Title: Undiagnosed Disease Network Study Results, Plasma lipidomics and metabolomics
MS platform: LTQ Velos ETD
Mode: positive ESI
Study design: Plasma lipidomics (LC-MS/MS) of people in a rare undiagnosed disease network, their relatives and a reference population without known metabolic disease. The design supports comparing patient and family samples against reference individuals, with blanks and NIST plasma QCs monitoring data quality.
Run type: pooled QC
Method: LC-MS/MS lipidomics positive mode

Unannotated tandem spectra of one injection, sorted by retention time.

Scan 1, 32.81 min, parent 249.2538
strong (>30%): 132.1443
medium (5-30%): 118.1441 231.1387

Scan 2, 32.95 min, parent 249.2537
strong (>30%): 118.1003 132.1050
medium (5-30%): 231.0892

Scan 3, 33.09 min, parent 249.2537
strong (>30%): 132.0995
medium (5-30%): 118.0915 231.1265

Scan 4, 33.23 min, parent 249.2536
strong (>30%): 132.1096
medium (5-30%): 118.0876 231.1189

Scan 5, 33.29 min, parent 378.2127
strong (>30%): 318.1554 360.2245 361.2889
medium (5-30%): 99.0895 101.0819 111.1128 113.1418 115.1221 137.0693 157.1653 195.2080 293.0533 315.1491 319.0965 320.2543 334.3021 342.1432 343.3178

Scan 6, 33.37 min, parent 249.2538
strong (>30%): 118.1586 132.1393
medium (5-30%): 231.1407

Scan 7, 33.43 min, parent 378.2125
strong (>30%): 97.0645 99.0441 109.9152 138.0894 139.9679 173.9962 177.1239 207.8458 317.1490 318.2117 323.3777 335.8292 360.1137 360.2033 360.2588 369.7812

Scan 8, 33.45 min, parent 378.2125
strong (>30%): 318.0719 360.1975 361.1648
medium (5-30%): 99.0691 101.0475 113.0923 123.0650 141.1455 157.1169 248.1243 290.1394 293.1192 303.7761 319.1798 320.1966 334.2508 342.2194 343.2447

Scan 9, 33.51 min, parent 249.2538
strong (>30%): 132.0995
medium (5-30%): 118.0962 231.1024

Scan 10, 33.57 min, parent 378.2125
strong (>30%): 318.2891 360.2666 361.2139
medium (5-30%): 97.0995 101.0827 113.1454 141.0777 156.9427 278.2149 290.3102 292.9816 317.3329 319.2148 320.2677 334.2458 336.3944 342.1375 343.2543

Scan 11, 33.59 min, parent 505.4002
strong (>30%): 487.3288 488.2243
medium (5-30%): 277.2636 347.2432 349.3191 375.2084 417.2783 431.3123 443.3877 445.2097 446.2427 447.2061 448.0922 459.5041 461.3503 469.2083 470.3616 496.7356

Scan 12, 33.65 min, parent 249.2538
strong (>30%): 132.1673
medium (5-30%): 118.1083 231.2332

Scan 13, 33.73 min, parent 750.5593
strong (>30%): 665.2826 689.5771 690.4341 692.4163 715.3278 732.0098 732.6770 733.5623
medium (5-30%): 507.5533 607.1698 620.1763 649.3500 663.5829 666.2270 691.3000 693.3160 706.8173 714.5463

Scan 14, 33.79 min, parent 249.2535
strong (>30%): 118.1260 132.1104
medium (5-30%): 231.1286

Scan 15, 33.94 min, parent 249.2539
strong (>30%): 132.1098
medium (5-30%): 118.1038 231.1668
